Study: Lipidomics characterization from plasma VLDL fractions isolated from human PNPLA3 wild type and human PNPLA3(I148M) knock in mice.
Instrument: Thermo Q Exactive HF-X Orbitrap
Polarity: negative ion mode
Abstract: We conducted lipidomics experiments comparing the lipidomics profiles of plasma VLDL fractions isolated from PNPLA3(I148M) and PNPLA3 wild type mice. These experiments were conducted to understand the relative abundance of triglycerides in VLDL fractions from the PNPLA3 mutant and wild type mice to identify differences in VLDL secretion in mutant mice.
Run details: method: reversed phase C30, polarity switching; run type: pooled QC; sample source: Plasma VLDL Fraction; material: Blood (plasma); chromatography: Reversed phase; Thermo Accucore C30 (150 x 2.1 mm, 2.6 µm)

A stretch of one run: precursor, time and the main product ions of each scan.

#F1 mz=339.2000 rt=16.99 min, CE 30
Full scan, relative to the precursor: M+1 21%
strong (>30%): 339.1998
weak (<5%): 220.9265 238.1397 248.7201 328.2095

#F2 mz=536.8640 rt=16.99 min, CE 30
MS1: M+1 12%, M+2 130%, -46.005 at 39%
strong (>30%): 59.0127 507.5144
medium (5-30%): 91.1289 155.9535 165.0492 211.9000 275.9470 287.2386 309.9431 356.2891

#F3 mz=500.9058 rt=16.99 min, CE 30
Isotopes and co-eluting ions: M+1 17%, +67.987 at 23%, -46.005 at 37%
strong (>30%): 75.9400 76.0542 84.9903 93.0167 322.7306 333.9757 400.2667 480.4312

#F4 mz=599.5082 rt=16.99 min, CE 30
strong (>30%): 74.9274 91.0209 190.1217 349.2432 463.5280 530.4435

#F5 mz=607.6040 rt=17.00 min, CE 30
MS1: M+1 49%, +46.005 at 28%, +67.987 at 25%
strong (>30%): 59.0128 211.8069 265.8596 563.5767 607.6027
medium (5-30%): 60.9101 67.0339 87.0887 91.0210 92.9769 124.9703 136.8411 159.0762 161.9621

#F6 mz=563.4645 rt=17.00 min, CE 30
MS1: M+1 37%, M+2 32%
strong (>30%): 210.8858 210.8985
medium (5-30%): 57.9396 59.0127 163.8299 200.1291 279.9731 338.9589 495.4801

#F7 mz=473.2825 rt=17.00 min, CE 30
strong (>30%): 473.2820
weak (<5%): 110.1334 120.8876 127.0816 148.9670 239.1073 280.8908 317.7235 429.7168 451.5209

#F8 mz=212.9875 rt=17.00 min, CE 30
strong (>30%): 128.0092 168.9887
medium (5-30%): 68.9946 112.9846 118.9232 169.1222
weak (<5%): 57.9659 97.0650 98.9854 99.9389 157.8917 168.0921

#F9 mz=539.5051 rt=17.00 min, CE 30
strong (>30%): 59.0128 91.0210 539.5027
medium (5-30%): 156.8142 221.1148 313.9125 458.0918 523.4535

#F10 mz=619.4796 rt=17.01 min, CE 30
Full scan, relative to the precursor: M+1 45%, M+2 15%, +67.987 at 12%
strong (>30%): 150.9877 211.9796
medium (5-30%): 74.9284 150.8295 199.0743

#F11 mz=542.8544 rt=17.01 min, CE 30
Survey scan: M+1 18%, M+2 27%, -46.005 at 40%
strong (>30%): 160.0744 162.0499 206.1543

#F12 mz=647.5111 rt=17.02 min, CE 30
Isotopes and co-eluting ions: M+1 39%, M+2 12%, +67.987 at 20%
strong (>30%): 51.9562 52.0190 61.9873 67.0955 127.0409 150.9882 152.9893 172.9615 265.3109 313.8951 428.7883 472.1150 476.6522 489.9834 541.1135 579.5729 601.6990

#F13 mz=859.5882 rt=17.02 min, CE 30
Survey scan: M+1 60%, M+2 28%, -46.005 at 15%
strong (>30%): 100.9326 115.9197 158.9747 210.2637
medium (5-30%): 73.0256 89.8854 154.8548 158.9816 168.0418 177.9860 178.9997 205.8962 277.2277 283.7518 311.1660 426.1998 595.5049 616.0486 708.5410 789.3914

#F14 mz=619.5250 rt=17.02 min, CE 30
strong (>30%): 150.9880 210.2383 210.2580 551.5405
medium (5-30%): 146.9174 187.9013 229.7695 236.1540 268.8284 336.3503

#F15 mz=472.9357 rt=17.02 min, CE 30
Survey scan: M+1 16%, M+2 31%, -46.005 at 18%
strong (>30%): 63.0275 101.1112 134.9580 199.2323 264.9327 271.3181 305.1948 397.9016 410.0124 465.4030

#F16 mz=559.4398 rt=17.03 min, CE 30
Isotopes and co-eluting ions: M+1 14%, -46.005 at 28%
strong (>30%): 159.0681 272.0138 333.9833

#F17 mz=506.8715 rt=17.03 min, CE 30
strong (>30%): 86.9872 98.9650 284.9734 418.3437 439.4153

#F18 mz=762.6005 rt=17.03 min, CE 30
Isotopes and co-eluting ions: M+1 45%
strong (>30%): 61.9872
weak (<5%): 112.9846 128.0096 283.7271 285.0479 286.7239 300.3371 300.9989 373.8978 489.5526

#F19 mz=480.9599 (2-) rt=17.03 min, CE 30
strong (>30%): 210.4613 451.4520
medium (5-30%): 71.7979 92.3656 119.7659 120.1772 140.3281 148.2777 156.8234 163.1554 163.2996 166.5498 201.7070 243.3408 302.5910 344.8757 409.3105 494.8741 587.2834 692.4919 708.2957 938.7694

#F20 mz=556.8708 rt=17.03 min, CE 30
strong (>30%): 60.9448 93.0166 268.9976 388.4802 397.9621 520.7927 536.4934

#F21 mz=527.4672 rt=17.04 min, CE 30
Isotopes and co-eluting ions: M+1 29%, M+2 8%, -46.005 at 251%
strong (>30%): 93.0166 527.4667
medium (5-30%): 91.0210 435.4208 507.4610
weak (<5%): 115.0088 116.1390 150.8416 191.1522 199.1359 210.7813 211.9028 224.1877 371.7264 405.3552

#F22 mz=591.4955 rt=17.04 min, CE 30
strong (>30%): 210.8041
medium (5-30%): 59.0128 61.9873 162.0490 177.7924 206.0973 216.2302 229.7454 242.2870 269.8994 280.8502 347.0518 474.0613 523.5081

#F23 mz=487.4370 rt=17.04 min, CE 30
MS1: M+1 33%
strong (>30%): 211.5403 211.5529 302.5957
medium (5-30%): 54.3231 115.4749 130.4105 151.3939 152.5274 176.1873 186.7492 194.3887 317.5931

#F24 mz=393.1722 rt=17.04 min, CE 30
strong (>30%): 325.1845
medium (5-30%): 55.9820 72.9251 74.9181 118.9269 240.0015 256.9111 270.9669 316.0846 319.7856

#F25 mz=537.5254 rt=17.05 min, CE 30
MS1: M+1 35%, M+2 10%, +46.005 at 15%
strong (>30%): 59.0127 507.5141 537.5250
medium (5-30%): 493.4990
weak (<5%): 77.0656 78.0221 91.0209 286.2710 325.0979 336.8147 414.7316 462.6812 486.5336

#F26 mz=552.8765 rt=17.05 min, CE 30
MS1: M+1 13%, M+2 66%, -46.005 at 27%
strong (>30%): 59.0127 211.0103
medium (5-30%): 63.9896 91.0209 103.1214 116.0726 210.9903 210.9984 359.8475 471.1487 508.5174 522.5331 537.4722

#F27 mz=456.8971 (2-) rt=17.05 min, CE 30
strong (>30%): 210.9855 210.9982
medium (5-30%): 75.2347 88.1267 94.6958 136.4183 149.7711 170.7809 187.1131 278.3779 302.5916 302.6083 334.2768 381.0036 404.6939 448.6478 461.7631 493.5299

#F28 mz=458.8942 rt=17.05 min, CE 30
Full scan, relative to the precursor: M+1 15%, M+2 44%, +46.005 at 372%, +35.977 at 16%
strong (>30%): 138.1445 162.0506 344.8745 380.9911 410.8048

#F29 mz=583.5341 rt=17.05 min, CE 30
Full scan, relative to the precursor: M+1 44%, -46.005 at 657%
strong (>30%): 93.0167 583.5302
medium (5-30%): 121.9552 220.7761 280.1560 380.9637

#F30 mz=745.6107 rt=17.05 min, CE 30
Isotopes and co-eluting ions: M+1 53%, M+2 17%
strong (>30%): 136.1802 138.8190 397.7022 449.3026 510.4852 660.8037 663.0251 699.6051 740.2820

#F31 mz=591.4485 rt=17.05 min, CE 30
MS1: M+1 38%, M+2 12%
strong (>30%): 59.0128 61.9873 66.0559 94.9799 107.8813 115.9191 137.1115 170.0731 179.7865 315.7740 394.9815 459.2758 523.5100

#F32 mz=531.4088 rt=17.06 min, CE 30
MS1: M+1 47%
strong (>30%): 53.9050 70.9160 79.1028 87.0377 106.0841 255.8393 340.1277 360.3264 375.0489 517.0316

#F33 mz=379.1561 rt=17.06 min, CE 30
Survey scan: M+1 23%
strong (>30%): 174.9555 210.2588 311.1688
medium (5-30%): 51.9301 56.9270 108.1429 116.1248 142.9567 210.2497 215.8264 265.9113 337.2428 348.1522
weak (<5%): 57.9881

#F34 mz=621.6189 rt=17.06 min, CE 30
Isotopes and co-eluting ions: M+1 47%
strong (>30%): 59.0128 210.2400 210.2593 621.6173
medium (5-30%): 50.0124 73.0004 158.9010 210.2220 248.3128 292.2125 355.2416 537.4694

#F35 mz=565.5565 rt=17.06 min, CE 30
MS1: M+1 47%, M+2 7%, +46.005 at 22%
strong (>30%): 59.0127 210.9387 565.5546
medium (5-30%): 65.0299 91.0210 101.0704 102.0159 130.9998 205.9180 257.1478 298.7201 380.9953 381.0211 417.2571 535.5468
weak (<5%): 55.0547 120.9906 145.1726 222.9801

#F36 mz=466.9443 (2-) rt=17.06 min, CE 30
strong (>30%): 212.2627 423.4207 437.4355
medium (5-30%): 66.4771 87.0441 94.4328 95.9841 103.2759 118.2765 138.9516 143.5046 186.1860 189.7527 193.2429 200.4381 212.2518 222.4114 262.9272 274.3359 302.5951 421.4401 529.7722

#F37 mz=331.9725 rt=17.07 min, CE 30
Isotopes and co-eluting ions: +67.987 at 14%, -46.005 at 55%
strong (>30%): 128.0091 217.9793
medium (5-30%): 129.0981 133.8632 145.0937 180.1898 190.0247 195.9843 212.2502 212.2696 238.0276 318.2348

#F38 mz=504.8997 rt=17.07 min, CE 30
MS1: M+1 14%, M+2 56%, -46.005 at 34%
strong (>30%): 53.9307 86.0652 117.9919 207.8862 231.0616 235.9482 384.0270 426.7614

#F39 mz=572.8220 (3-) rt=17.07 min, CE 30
strong (>30%): 211.1698 302.5984
medium (5-30%): 122.7943 124.9495 147.0303 150.4257 157.3404 162.0546 175.4902 211.1890 236.9354 293.7150 312.9886 329.5211 390.9630 527.4166 602.8105 708.5112 723.1736 871.1181 1207.7762 1288.0919

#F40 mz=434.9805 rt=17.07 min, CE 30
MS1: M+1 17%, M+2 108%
strong (>30%): 211.1670 227.9435
medium (5-30%): 52.9950 63.0140 172.0217 211.1278 211.1466 211.1843 230.7484 394.0130

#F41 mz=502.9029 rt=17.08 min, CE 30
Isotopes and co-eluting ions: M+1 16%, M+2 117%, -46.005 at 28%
strong (>30%): 78.0120 111.0081 114.9496 124.1510 162.0526 249.0391 271.1819

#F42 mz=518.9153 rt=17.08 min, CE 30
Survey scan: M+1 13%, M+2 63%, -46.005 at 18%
strong (>30%): 52.9856 76.0744 87.1201 92.0470 268.2015 378.4092 408.8681 443.2911

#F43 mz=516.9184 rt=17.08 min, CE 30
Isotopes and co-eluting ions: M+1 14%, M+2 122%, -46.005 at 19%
strong (>30%): 61.9873 74.9194 101.0416 134.1093 152.9195 154.8114 162.0644 306.1150

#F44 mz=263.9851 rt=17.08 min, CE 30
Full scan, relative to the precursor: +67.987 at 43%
strong (>30%): 128.0092
medium (5-30%): 213.1228
weak (<5%): 61.9873 92.1251 162.0664 181.0682 195.9868 195.9975 213.1104 234.8059

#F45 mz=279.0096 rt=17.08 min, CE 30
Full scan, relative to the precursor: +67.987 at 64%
strong (>30%): 128.0092
medium (5-30%): 213.0992 232.9241
weak (<5%): 59.9865 66.0923 67.9967 71.9590 213.1199 243.1103

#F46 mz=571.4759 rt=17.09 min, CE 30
strong (>30%): 61.0419 303.9655 328.7846 351.0901

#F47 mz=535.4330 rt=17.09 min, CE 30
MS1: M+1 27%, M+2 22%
strong (>30%): 210.2645 467.4467
medium (5-30%): 57.0246 59.0128 74.0109 74.0667 165.0622 391.7238

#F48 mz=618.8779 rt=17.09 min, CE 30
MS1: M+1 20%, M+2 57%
strong (>30%): 210.2513
medium (5-30%): 61.9873 115.9195 128.9959 150.9875 180.2223 210.0621 210.2328 215.2161 266.2361 360.7964 393.1344 555.2542

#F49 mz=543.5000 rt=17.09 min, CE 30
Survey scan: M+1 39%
strong (>30%): 210.8256 210.8382
medium (5-30%): 51.0458 58.0101 61.9763 67.8861 81.9318 89.8740 126.1677 214.0906 214.8918 265.1729 457.2190

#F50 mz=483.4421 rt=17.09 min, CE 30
strong (>30%): 483.4412
medium (5-30%): 59.0128 72.9921 75.0076 89.0089 91.0210 101.9030 149.1099 279.9500 298.7637 393.4097 420.0870 437.4357 467.3926
weak (<5%): 67.8959 95.9109 114.9875 139.0262 425.3985 438.8009

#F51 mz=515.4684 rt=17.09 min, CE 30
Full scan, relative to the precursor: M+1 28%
strong (>30%): 56.0617 115.9238 233.1662 418.0347 482.9679

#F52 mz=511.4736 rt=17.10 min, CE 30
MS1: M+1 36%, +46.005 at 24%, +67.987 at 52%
strong (>30%): 495.4239 511.4719
medium (5-30%): 59.0127 75.0076 83.0607 91.0210 118.1494 143.1544 180.1835 336.2577 458.1603 481.4914

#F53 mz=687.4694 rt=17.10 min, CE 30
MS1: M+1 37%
strong (>30%): 94.8653 112.9844 115.9198 126.0575 176.8870 273.2142 285.6858 299.9546 505.5718 538.6796 561.1730 590.1426 596.6688

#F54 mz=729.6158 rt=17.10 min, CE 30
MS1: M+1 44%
strong (>30%): 98.8546 127.8872 128.0093 129.0501 136.0872 544.4825 604.0272 672.6000

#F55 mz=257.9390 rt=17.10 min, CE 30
strong (>30%): 257.9390
medium (5-30%): 128.0092
weak (<5%): 145.9409 171.9559 204.1703

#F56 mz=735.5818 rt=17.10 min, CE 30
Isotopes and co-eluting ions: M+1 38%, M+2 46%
strong (>30%): 62.0298 112.9842 170.9092 177.9973 204.1398 212.9318 226.0225 237.8857 260.9258 360.9961 613.1042 690.2182

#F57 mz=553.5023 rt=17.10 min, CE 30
strong (>30%): 91.0210 537.4722
medium (5-30%): 59.0127 88.0420 94.9927 139.0686 162.0626 287.9716 295.8545 323.9053 390.0975

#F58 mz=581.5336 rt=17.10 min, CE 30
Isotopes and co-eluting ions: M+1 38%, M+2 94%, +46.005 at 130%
strong (>30%): 91.0210 565.5026 581.5387
medium (5-30%): 59.0127 138.0783 285.0483 564.0787

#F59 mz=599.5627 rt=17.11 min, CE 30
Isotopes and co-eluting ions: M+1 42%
strong (>30%): 77.8870 91.0209 133.9545 142.0945 278.3201

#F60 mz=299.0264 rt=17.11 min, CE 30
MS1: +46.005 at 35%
strong (>30%): 210.2510 282.9951 299.0268
medium (5-30%): 59.0127 162.0611
weak (<5%): 101.9775

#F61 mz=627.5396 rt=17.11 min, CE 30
strong (>30%): 210.8110 210.8236
medium (5-30%): 74.9378 138.0588 162.0660 266.2568 285.1485 302.0620 453.8531 495.4848 532.5240

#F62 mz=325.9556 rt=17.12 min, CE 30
strong (>30%): 128.0092
medium (5-30%): 174.9559 225.9499 257.9680 294.3530

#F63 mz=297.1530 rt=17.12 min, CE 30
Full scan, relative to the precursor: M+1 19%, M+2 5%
strong (>30%): 297.1529
medium (5-30%): 211.0112
weak (<5%): 62.0788 64.0957 81.9226 85.8856 100.9069 149.0087 160.9751 214.0141 232.9238 264.9849 278.9574 281.0159 281.9244 289.9203
